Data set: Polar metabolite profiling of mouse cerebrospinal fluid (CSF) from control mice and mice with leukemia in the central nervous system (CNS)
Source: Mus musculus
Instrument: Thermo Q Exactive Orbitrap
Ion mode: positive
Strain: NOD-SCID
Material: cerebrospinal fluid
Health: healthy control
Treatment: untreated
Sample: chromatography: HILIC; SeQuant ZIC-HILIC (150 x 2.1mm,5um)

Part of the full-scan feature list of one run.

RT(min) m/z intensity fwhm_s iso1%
4.37 107.060 2.0e6 22 -
4.37 287.075 1.1e6 11 -
4.37 271.092 1.1e6 29 17
4.37 303.070 7.3e5 24 -
4.37 302.086 5.2e5 41 -
4.37 143.127 5.2e5 19 -
4.37 185.044 5.0e5 24 -
4.37 238.092 4.1e5 21 -
4.37 143.091 3.3e5 21 -
4.37 227.066 3.3e5 43 -
4.37 139.039 3.3e5 27 -
4.37 145.088 3.1e5 22 -
4.37 247.081 2.8e5 70 -
4.37 143.070 2.7e5 24 -
4.37 257.186 2.4e5 27 -
4.37 260.084 2.4e5 52 -
4.37 236.112 2.1e5 9 -
4.37 204.058 2.0e5 25 -
4.37 869.942 2.0e5 32 -
4.37 367.076 1.9e5 11 -
4.37 428.951 1.7e5 11 -
4.37 312.070 1.6e5 16 -
4.37 173.044 1.5e5 14 -
4.39 112.039 1.8e6 22 -
4.39 143.076 1.3e6 22 -
4.39 157.049 6.9e5 16 -
4.39 215.066 5.7e5 54 -
4.39 444.031 3.8e5 27 -
4.39 175.107 3.0e5 43 -
4.39 298.120 2.0e5 11 -
4.42 143.087 1.4e6 21 -
4.42 187.071 1.2e6 19 -
4.42 164.092 7.4e5 25 -
4.42 269.076 3.8e5 19 -
4.42 570.046 2.5e5 21 -
4.42 269.065 2.1e5 24 -
4.45 203.055 1.7e6 27 -
4.45 272.123 2.2e5 41 -
4.45 399.082 2.0e5 17 -
4.47 126.074 1.7e6 32 -
4.47 295.109 1.7e6 25 19
4.47 115.069 1.3e6 6 -
4.47 148.087 8.4e5 9 -
4.47 245.076 5.5e5 30 -
4.47 115.086 5.1e5 8 -
4.47 143.089 4.8e5 24 -
4.47 294.113 3.8e5 14 -
4.47 201.123 3.6e5 32 -
4.47 602.019 3.1e5 21 -
4.47 357.129 2.5e5 21 -
4.47 221.084 1.6e5 14 -
4.47 143.062 1.5e5 16 -
4.47 193.060 1.5e5 16 -
4.47 375.091 1.4e5 13 -
4.53 243.049 1.1e6 14 -
4.53 218.138 9.7e5 32 17
4.53 199.071 7.5e5 55 -
4.53 184.108 6.9e5 52 -
4.53 842.950 3.1e5 62 -
4.53 114.070 3.0e5 16 -
4.53 257.094 2.8e5 35 -
4.53 113.023 2.7e5 27 -
4.53 231.069 2.4e5 14 -
4.53 299.104 2.2e5 14 -
4.53 296.076 1.9e5 38 -
4.53 401.070 1.7e5 21 -
4.53 459.974 1.6e5 33 -
4.53 218.085 1.6e5 10 -
4.53 356.096 1.6e5 33 -
4.53 191.164 1.4e5 25 -
4.55 158.081 9.2e5 71 -
4.55 166.072 8.1e5 19 -
4.55 115.063 6.4e5 17 -
4.55 327.118 5.7e5 30 -
4.55 174.095 4.5e5 19 -
4.55 284.075 3.7e5 70 -
4.55 130.122 3.2e5 6 -
4.55 188.111 3.0e5 14 -
4.55 122.060 2.4e5 24 -
4.55 168.174 1.5e5 9 -
4.58 112.112 1.6e5 43 -
4.61 128.034 9.3e5 21 -
4.61 182.044 1.9e5 57 -
4.61 210.133 1.9e5 14 -
4.61 223.107 1.7e5 13 -
4.63 178.071 2.8e5 43 -
4.63 256.967 1.8e5 36 -
4.66 129.104 2.2e6 6 -
4.66 88.076 1.3e6 13 -
4.66 224.055 1.2e6 38 -
4.66 164.082 8.0e5 13 -
4.66 272.076 6.6e5 40 -
4.66 270.116 6.3e5 43 -
4.66 258.169 5.2e5 11 -
4.66 346.112 2.5e5 73 -
4.66 252.089 2.3e5 40 -
4.66 413.099 2.2e5 14 -
4.66 126.068 2.0e5 24 -
4.66 118.082 1.4e5 14 -
4.68 243.060 6.8e5 48 -
4.68 140.143 5.2e5 14 -
4.68 299.123 4.5e5 32 -
4.68 259.044 1.8e5 33 -
4.71 278.086 2.4e6 17 14
4.71 157.061 1.9e6 22 -
4.71 216.086 1.3e6 95 11
4.71 304.102 6.6e5 52 -
4.71 200.055 4.2e5 62 -
4.71 328.102 2.4e5 29 -
4.71 305.086 2.2e5 41 -
4.71 350.107 2.2e5 24 -
4.71 257.185 1.9e5 19 -
4.74 241.154 1.4e6 32 16
4.74 301.102 5.8e5 92 -
4.74 257.058 2.8e5 13 -
4.74 227.113 2.1e5 25 -
4.74 312.118 1.6e5 25 -
4.74 145.049 1.5e5 41 -
4.74 208.108 1.4e5 35 -
4.74 272.112 1.4e5 14 -
4.76 143.053 2.2e5 71 -
4.76 817.930 1.9e5 33 -
4.76 414.042 1.8e5 25 -
4.76 282.117 1.8e5 33 -
4.76 146.117 1.5e5 25 -
4.76 133.069 1.4e5 36 -
4.79 229.154 9.1e5 30 -
4.79 193.083 1.5e5 14 -
4.82 334.112 1.2e6 27 -
4.82 165.066 9.4e5 29 -
4.82 181.053 2.1e5 21 -
4.82 225.058 1.4e5 25 -
4.82 403.004 1.4e5 22 -
4.84 187.107 2.5e6 33 -
4.84 138.055 2.0e6 14 8
4.84 140.107 4.1e5 11 -
4.84 322.112 3.5e5 30 -
4.87 247.092 1.2e6 27 -
4.87 240.078 8.5e5 6 -
4.87 154.097 7.9e5 24 -
4.87 254.094 5.4e5 6 -
4.87 233.091 3.5e5 51 -
4.87 125.015 2.4e5 16 -
4.87 364.989 1.5e5 51 -
4.87 248.123 1.4e5 11 -
4.90 120.102 2.1e6 11 -
4.90 221.092 9.2e5 30 -
4.90 131.049 2.3e5 24 -
4.90 186.087 1.9e5 25 -
4.90 134.027 1.4e5 27 -
4.90 288.090 1.4e5 49 -
4.92 149.060 3.8e5 24 -
4.92 207.112 2.7e5 22 -
4.92 154.159 2.3e5 14 -
4.92 238.070 2.1e5 36 -
4.92 175.116 2.1e5 19 -
4.92 335.116 1.8e5 24 -
4.95 128.101 1.6e6 24 -
4.95 233.113 8.7e5 38 -
4.95 206.044 3.9e5 40 -
4.95 176.121 3.1e5 17 -
4.95 207.105 3.0e5 24 -
4.95 210.043 2.1e5 48 -
4.95 283.128 2.1e5 24 -
4.97 301.138 1.3e6 21 15
4.97 217.140 4.3e5 24 -
4.97 190.086 3.8e5 17 -
4.97 152.107 3.8e5 25 -
4.97 199.116 3.4e5 24 -
4.97 129.109 1.7e5 11 -
4.97 182.030 1.6e5 19 -
5.00 111.081 1.2e6 22 -
5.00 373.123 7.0e5 24 -
5.00 103.054 6.4e5 24 -
5.00 118.065 6.2e5 22 -
5.00 144.081 3.8e5 24 -
5.00 245.059 3.4e5 21 -
5.00 140.079 3.1e5 21 -
5.00 169.084 2.6e5 21 -
5.00 178.117 2.5e5 19 -
5.00 291.118 2.0e5 41 -
5.00 264.133 1.5e5 32 -
5.00 275.094 1.4e5 25 -
5.03 233.084 4.1e5 43 -
5.03 158.090 3.8e5 17 -
5.03 176.105 2.7e5 21 -
5.03 166.079 2.4e5 21 -
5.03 254.124 2.2e5 19 -
5.03 176.120 1.9e5 22 -
5.03 129.099 1.7e5 16 -
5.03 174.057 1.5e5 17 -
5.03 314.134 1.5e5 41 -
5.05 166.092 1.9e5 21 -
5.08 130.086 1.7e6 27 -
5.08 160.060 1.2e6 33 -
5.08 182.190 4.2e5 21 -
5.11 364.123 4.1e5 36 -
5.11 152.082 1.9e5 16 -
5.11 245.084 1.5e5 29 -
5.13 357.128 1.4e5 10 -
5.16 183.076 1.6e6 90 14
5.16 103.039 6.2e5 30 -
5.16 233.065 5.3e5 24 -
5.16 816.930 4.7e5 149 -
5.16 115.039 4.4e5 14 -
5.16 228.097 2.1e5 21 -
5.16 242.075 1.5e5 13 -
5.16 336.022 1.5e5 41 -
5.16 459.974 1.4e5 40 -
5.19 112.050 8.3e5 21 -
5.19 544.031 3.7e5 81 -
5.19 396.978 2.3e5 40 -
5.19 238.092 1.6e5 10 -
5.19 420.956 1.5e5 13 -
5.19 166.159 1.4e5 16 -
5.21 137.046 2.1e6 21 -
5.21 330.081 6.8e5 29 -
5.21 235.092 2.3e5 35 -
5.21 205.070 2.1e5 29 -
5.21 869.942 1.9e5 68 -
5.24 173.084 7.0e5 10 -
5.24 116.034 3.1e5 17 -
5.27 137.071 2.3e6 29 7
5.27 173.081 2.9e5 14 -
5.29 173.098 6.9e5 17 -
5.29 266.113 3.9e5 27 -
5.29 199.180 2.0e5 30 -
5.29 417.996 2.0e5 11 -
5.29 262.164 1.8e5 32 -
5.32 173.102 3.5e5 19 -
5.32 185.164 2.7e5 14 -
5.32 126.079 1.4e5 14 -
5.34 86.096 1.5e6 6 -
5.34 89.995 5.3e5 71 -
5.34 329.114 4.5e5 13 25
5.34 145.069 2.1e5 17 -
5.34 319.020 2.1e5 46 -
5.34 90.108 1.9e5 78 -
5.34 222.123 1.4e5 25 -
5.37 174.089 8.4e5 19 -
5.37 173.086 8.3e5 11 -
5.37 413.982 6.4e5 70 -
5.37 89.997 6.2e5 70 -
5.37 108.068 3.2e5 19 -
5.37 173.032 2.5e5 17 -
5.37 173.154 2.4e5 14 -
5.40 102.066 2.3e6 6 -
5.40 86.060 1.6e6 27 -
5.40 175.071 5.0e5 24 -
5.40 413.968 2.5e5 75 -
5.42 173.152 2.7e5 19 -
5.42 379.971 2.0e5 60 -
5.42 418.007 2.0e5 71 -
5.45 121.072 5.6e5 11 -
5.50 142.159 4.4e5 17 -
5.53 86.096 2.6e6 11 -
5.53 102.128 1.0e6 16 -
5.53 192.094 3.6e5 35 -
5.56 192.076 4.9e5 17 -
5.58 240.096 2.4e6 6 -
5.58 221.110 2.2e6 6 -
5.58 113.071 1.7e6 6 -
5.58 240.078 7.0e5 8 -
5.58 254.093 3.2e5 5 -
5.58 207.057 2.4e5 6 -
5.61 378.968 1.1e6 68 -
5.61 192.095 5.5e5 30 -
5.61 103.500 1.5e5 63 -
5.64 414.034 6.8e5 71 -
5.64 414.227 1.6e5 33 -
5.64 814.972 1.6e5 63 -
5.66 351.009 2.1e5 62 -
5.66 90.107 1.4e5 76 -
5.69 413.976 7.8e5 84 -
5.69 442.036 6.2e5 94 -
5.69 168.011 3.3e5 68 -
5.69 413.960 1.6e5 33 -
5.72 398.976 3.8e5 10 -
5.72 403.004 3.3e5 10 -
5.72 288.070 3.2e5 78 -
5.72 521.042 2.7e5 10 -
5.72 454.054 2.2e5 8 -
5.72 353.116 1.5e5 8 -
5.72 710.995 1.5e5 10 -
5.74 274.091 2.4e6 11 12
5.74 247.092 2.0e6 13 9
5.74 190.071 2.0e6 14 -
5.74 241.081 1.6e6 13 -
5.74 245.076 1.6e6 11 -
5.74 248.076 1.3e6 16 -
5.74 331.113 1.2e6 36 -
5.74 290.086 1.1e6 13 -
5.74 256.092 1.1e6 11 -
5.74 127.050 1.0e6 10 -
5.74 285.071 1.0e6 13 -
5.74 227.066 1.0e6 10 -
5.74 620.062 8.8e5 11 42
5.74 359.107 8.6e5 21 23
5.74 273.060 8.4e5 21 -
5.74 286.055 8.3e5 13 -
5.74 170.044 8.2e5 16 -
5.74 438.059 8.1e5 13 21
5.74 226.131 7.6e5 8 -
5.74 275.075 7.6e5 11 -
5.74 341.097 6.9e5 38 -
5.74 320.096 6.8e5 11 -
5.74 188.055 6.7e5 21 -
5.74 514.036 6.7e5 11 -
5.74 238.092 6.3e5 11 -
5.74 340.113 6.0e5 13 -
5.74 218.102 5.9e5 13 -
5.74 358.123 5.9e5 16 -
5.74 212.055 5.8e5 14 -
5.74 199.071 5.6e5 29 -
5.74 304.065 5.2e5 11 -
5.74 211.071 5.0e5 21 -
5.74 303.070 4.6e5 11 -
5.74 258.060 4.5e5 13 -
5.74 312.070 4.4e5 33 -
5.74 329.097 3.7e5 17 -
5.74 246.060 3.7e5 11 -
5.74 269.076 3.6e5 21 -
5.74 288.082 3.4e5 8 -
5.74 350.107 3.1e5 33 -
5.74 311.086 3.0e5 13 -
5.74 300.070 3.0e5 14 -
5.74 306.081 2.9e5 41 -
5.74 193.083 2.7e5 24 -
5.74 224.055 2.6e5 16 -
5.74 286.102 2.6e5 46 -
5.74 299.075 2.4e5 22 -
5.74 206.066 2.4e5 30 -
5.74 326.086 2.4e5 21 -
5.74 208.081 2.3e5 27 -
5.74 298.102 2.1e5 25 -
5.74 259.044 1.7e5 6 -
5.77 355.065 2.3e6 11 18
5.77 385.087 2.1e6 22 19
5.77 157.060 1.7e6 36 -
5.77 242.065 1.4e6 16 -
5.77 197.055 1.2e6 29 -
5.77 244.081 1.1e6 24 -
5.77 230.065 1.0e6 17 -
5.77 200.091 9.9e5 17 -
5.77 316.102 9.7e5 27 -
5.77 254.065 7.1e5 17 -
5.77 185.055 6.1e5 13 -
5.77 261.060 5.0e5 10 -
5.77 344.097 4.8e5 36 -
5.77 192.079 4.5e5 22 -
5.77 403.097 3.4e5 22 -
5.77 279.089 3.2e5 13 -
5.77 357.092 3.1e5 57 -
5.77 285.060 3.0e5 16 -
5.77 299.086 2.7e5 27 -
5.77 294.117 2.4e5 29 -
5.77 178.050 2.2e5 13 -
5.77 348.091 2.2e5 8 -
5.77 387.103 2.0e5 14 -
5.77 152.070 2.0e5 13 -
5.77 378.102 1.9e5 17 -
5.77 345.081 1.7e5 21 -
5.77 192.159 1.7e5 19 -
5.77 347.107 1.6e5 13 -
5.77 318.081 1.6e5 14 -
5.77 174.112 1.6e5 14 -
5.79 352.123 1.2e6 32 20
5.79 134.081 1.1e6 24 -
5.79 275.087 9.4e5 21 -
5.79 284.076 8.7e5 38 -
5.79 258.096 8.1e5 22 -
5.79 215.055 6.4e5 27 -
5.79 200.055 5.6e5 22 -
5.79 360.092 5.2e5 22 -
5.79 315.081 3.9e5 17 -
5.79 289.066 3.2e5 6 -
5.79 180.076 3.2e5 13 -
5.79 271.139 2.9e5 19 -
5.79 298.091 2.9e5 21 -
5.79 215.074 2.7e5 27 -
5.79 112.050 2.4e5 14 -
5.79 103.050 2.4e5 13 -
5.79 145.060 2.4e5 29 -
5.79 263.095 2.3e5 24 -
5.79 229.118 2.0e5 13 -
5.79 174.057 2.0e5 13 -
5.79 358.112 1.6e5 16 -
5.82 217.118 2.6e6 14 11
5.82 285.107 1.5e6 27 14
5.82 264.107 1.4e6 21 -
5.82 272.076 1.0e6 29 -
5.82 337.030 9.2e5 68 -
5.82 317.097 6.3e5 21 -
5.82 296.075 6.1e5 13 -
5.82 323.087 5.4e5 16 -
5.82 118.122 2.9e5 33 -
5.82 308.097 2.8e5 38 -
5.82 327.118 2.6e5 46 -
5.82 223.071 2.3e5 21 -
5.82 270.060 2.3e5 33 -
